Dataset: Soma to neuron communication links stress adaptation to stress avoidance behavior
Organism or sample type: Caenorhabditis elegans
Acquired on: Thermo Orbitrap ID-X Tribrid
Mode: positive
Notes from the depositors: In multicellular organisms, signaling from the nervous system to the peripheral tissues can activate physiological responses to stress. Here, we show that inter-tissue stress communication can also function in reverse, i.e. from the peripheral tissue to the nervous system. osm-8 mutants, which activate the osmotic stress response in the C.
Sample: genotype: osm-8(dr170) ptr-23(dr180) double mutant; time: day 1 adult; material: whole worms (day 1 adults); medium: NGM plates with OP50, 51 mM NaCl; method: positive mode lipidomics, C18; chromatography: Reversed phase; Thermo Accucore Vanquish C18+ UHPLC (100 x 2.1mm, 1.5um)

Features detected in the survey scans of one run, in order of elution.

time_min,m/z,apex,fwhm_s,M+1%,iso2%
10.76,756.5547,4.6e5,11,51,-
10.76,1472.0694,4.5e5,9,83,45
10.76,739.5979,4.1e5,9,39,-
10.76,448.2905,2.4e5,23,-,-
10.76,464.2853,1.7e5,21,-,-
10.79,1490.1154,6.4e5,8,92,50
10.79,762.5045,1.7e5,9,57,-
10.81,758.6140,4.6e5,9,41,-
10.81,1498.0852,4.5e5,6,82,-
10.81,758.6052,3.7e5,11,-,-
10.81,1460.0700,1.7e5,8,108,63
10.81,796.5259,1.6e5,11,-,-
10.84,816.6224,1.9e6,11,54,16
10.84,1492.0377,2.6e5,8,107,35
10.84,759.5272,1.7e5,9,-,-
10.86,856.5823,6.4e5,12,54,16
10.89,892.6535,5.9e5,11,69,21
10.91,774.5043,6.7e5,9,43,17
10.91,792.5916,6.4e5,9,51,14
10.91,818.5672,3.5e5,12,-,-
10.94,288.2533,2.5e5,103,-,-
10.94,413.2661,2.0e5,21,-,-
10.96,654.5094,1.1e6,8,38,9
10.96,728.5226,9.6e5,12,47,13
10.96,804.5518,4.6e5,8,53,-
10.96,840.6223,4.1e5,8,50,-
10.96,1006.7665,3.8e5,8,67,-
10.99,751.6194,1.1e6,9,51,13
10.99,631.4965,4.0e5,9,45,-
10.99,673.5429,3.2e5,9,42,-
10.99,644.4922,2.5e5,9,44,-
10.99,376.3134,2.2e5,8,69,-
11.01,808.5344,5.3e5,8,48,-
11.01,826.0755,2.3e5,9,82,-
11.01,687.5594,1.6e5,6,-,-
11.01,846.5395,1.6e5,9,63,-
11.04,756.5538,8.4e5,9,48,-
11.04,1407.0182,1.7e5,6,-,-
11.07,820.5186,3.1e5,11,-,-
11.07,820.5037,2.3e5,9,-,-
11.09,821.6282,5.2e5,6,-,-
11.09,825.5747,3.5e5,11,54,-
11.09,907.6892,3.2e5,11,65,27
11.09,1235.8652,2.1e5,9,82,-
11.09,858.5380,1.9e5,14,73,-
11.09,921.7040,1.9e5,9,58,-
11.09,1241.3636,1.8e5,11,195,-
11.12,718.5375,5.4e5,14,43,-
11.12,832.0764,4.4e5,9,-,-
11.12,937.6977,1.9e5,12,59,-
11.17,616.4936,1.9e5,6,-,-
11.19,664.4913,6.1e5,9,37,-
11.22,854.6376,1.5e6,9,59,22
11.22,796.5359,3.6e5,11,32,-
11.22,744.5540,3.3e5,12,-,-
11.22,793.5716,2.8e5,9,-,-
11.24,780.5512,1.3e6,9,45,-
11.24,816.6222,9.3e5,9,51,15
11.24,758.6051,2.3e5,6,-,-
11.24,522.5971,1.9e5,11,38,-
11.27,748.5278,3.8e5,9,60,-
11.27,1486.0838,3.2e5,11,106,52
11.27,796.5458,3.0e5,9,38,-
11.27,819.5873,2.9e5,6,-,-
11.29,717.5905,1.4e6,11,44,10
11.29,774.5032,2.1e5,8,46,-
11.29,758.5332,1.8e5,8,-,-
11.29,1448.0693,1.6e5,9,97,48
11.34,784.6228,6.3e5,15,69,-
11.34,779.5421,3.4e5,17,-,-
11.34,885.7060,2.0e5,12,58,-
11.34,901.6996,1.6e5,14,48,-
11.37,1474.0841,1.1e6,12,91,45
11.37,1498.0818,1.9e5,11,90,-
11.39,784.6453,4.7e5,9,34,-
11.39,784.5095,2.3e5,9,-,-
11.42,1492.1312,8.2e5,9,109,51
11.42,680.5244,7.7e5,14,48,12
11.42,795.5742,4.3e5,14,98,-
11.42,746.6053,2.9e5,8,37,-
11.42,871.6891,2.7e5,14,69,-
11.42,1436.0689,2.4e5,12,91,49
11.42,776.5684,2.3e5,9,97,-
11.45,768.5513,1.3e6,14,48,-
11.45,804.6223,7.7e5,11,53,15
11.45,778.5380,6.1e5,18,-,-
11.45,794.5700,4.3e5,9,-,-
11.45,822.5403,1.9e5,14,42,-
11.47,691.5102,1.7e6,18,21,6
11.47,712.4874,1.6e5,9,53,-
11.52,1448.0696,2.4e5,8,91,-
11.57,758.6143,7.5e5,11,47,-
11.57,792.5525,2.2e5,11,73,-
11.57,859.6904,2.1e5,9,51,-
11.60,1486.0849,5.9e5,9,112,51
11.60,770.0609,4.3e5,9,13,-
11.60,759.5270,3.7e5,9,-,-
11.60,845.6739,2.4e5,12,63,-
11.62,758.5334,6.8e5,11,42,-
11.62,796.5248,1.7e5,12,67,-
11.62,758.5105,1.7e5,12,66,-
11.65,1498.0840,3.8e5,8,87,-
11.65,255.1591,1.7e5,106,-,-
11.65,614.5721,1.7e5,6,-,-
11.67,750.5435,2.0e5,9,51,-
11.67,432.2955,1.8e5,21,-,-
11.67,778.5731,1.7e5,9,49,-
11.70,751.6194,7.7e5,8,45,-
11.70,436.3421,4.8e5,11,27,-
11.70,406.2435,3.4e5,15,-,-
11.70,364.2330,3.1e5,12,-,-
11.70,404.2643,2.9e5,23,-,-
11.70,350.2174,2.8e5,12,-,-
11.70,448.2905,2.6e5,12,-,-
11.70,334.2224,2.4e5,24,-,-
11.70,413.2662,2.3e5,9,-,-
11.70,392.2645,1.9e5,11,-,-
11.70,464.2853,1.9e5,14,-,-
11.70,352.2330,1.7e5,11,-,-
11.70,290.1962,1.6e5,11,-,-
11.72,720.5540,4.9e5,11,57,-
11.72,744.5542,4.5e5,9,45,-
11.72,628.5513,2.6e5,8,-,-
11.72,408.2592,2.5e5,12,-,-
11.72,782.5701,2.3e5,8,61,-
11.72,306.1911,2.2e5,14,-,-
11.72,788.5199,2.0e5,6,46,-
11.72,348.2380,1.7e5,23,-,-
11.72,422.2749,1.7e5,8,-,-
11.75,818.5667,1.2e6,11,47,-
11.75,616.5875,1.0e6,8,41,10
11.75,854.6379,1.0e6,9,52,15
11.75,690.5070,6.4e5,9,37,-
11.75,671.5936,5.2e5,8,45,-
11.75,644.6192,4.6e5,8,50,-
11.75,621.5430,2.8e5,8,39,-
11.75,451.4875,2.3e5,8,29,-
11.77,433.4768,1.3e6,8,29,-
11.77,770.5692,1.2e6,11,52,-
11.77,599.5611,9.0e5,8,40,-
11.77,547.3994,8.0e5,8,37,-
11.77,635.5221,7.2e5,9,45,-
11.77,856.5821,3.0e5,9,48,-
11.77,1409.1179,2.5e5,8,107,54
11.77,892.6537,1.9e5,12,65,-
11.80,656.5823,4.7e5,11,47,-
11.80,700.6453,4.3e5,9,35,-
11.80,714.6604,1.8e5,8,-,-
11.82,1366.1463,1.4e6,8,71,38
11.82,812.6697,9.7e5,14,26,-
11.82,732.5545,6.1e5,12,47,-
11.82,441.4666,5.9e5,9,32,-
11.82,1499.1751,4.0e5,11,-,-
11.82,405.4455,3.6e5,8,27,-
11.82,1388.1283,3.5e5,9,111,-
11.82,867.6410,2.9e5,14,-,-
11.82,753.5298,2.5e5,9,-,-
11.82,1421.1188,2.5e5,8,100,56
11.85,854.7334,2.2e5,11,47,-
11.88,753.5681,9.4e5,11,49,-
11.88,753.6706,5.5e5,9,-,-
11.88,764.6044,4.2e5,8,71,-
11.88,840.7181,3.1e5,11,47,-
11.88,753.5418,2.3e5,8,-,-
11.88,808.5348,2.2e5,11,-,-
11.90,811.6661,1.9e6,14,-,-
11.90,680.5250,9.9e5,11,50,14
11.90,830.5670,8.2e5,14,43,-
11.90,866.6381,4.6e5,14,-,-
11.90,751.6016,3.5e5,11,-,-
11.93,819.5873,2.3e5,8,-,-
11.95,630.5096,3.6e5,9,46,-
11.95,1469.1305,3.4e5,12,61,43
11.95,843.6410,2.2e5,9,-,-
11.98,582.4730,3.9e5,9,42,-
12.00,728.5227,1.5e6,9,40,9
12.00,522.4882,3.0e5,8,38,-
12.00,1432.0387,1.7e5,6,-,-
12.03,868.6536,1.9e6,14,64,19
12.03,678.5069,1.9e6,9,35,-
12.03,1488.1005,3.7e5,11,123,67
12.03,738.5048,2.2e5,11,40,-
12.03,807.5880,1.8e5,6,-,-
12.03,827.5917,1.6e5,8,77,-
12.05,810.6397,4.8e5,8,-,-
12.05,810.5499,3.9e5,11,49,-
12.05,1458.0540,2.8e5,9,95,52
12.08,1420.0372,1.8e5,8,64,-
12.08,779.6277,1.7e5,9,54,-
12.10,880.6535,1.1e6,12,52,15
12.10,844.5822,9.0e5,15,59,18
12.10,1484.0688,5.9e5,8,96,39
12.10,764.5201,4.2e5,12,44,-
12.13,1446.0543,2.6e5,9,103,46
12.15,780.5899,3.6e5,9,43,-
12.15,1476.1004,3.5e5,8,85,-
12.15,524.5038,2.0e5,8,39,-
12.18,766.5384,4.0e5,11,61,-
12.18,756.5511,3.5e5,9,43,-
12.18,731.6063,2.8e5,9,53,-
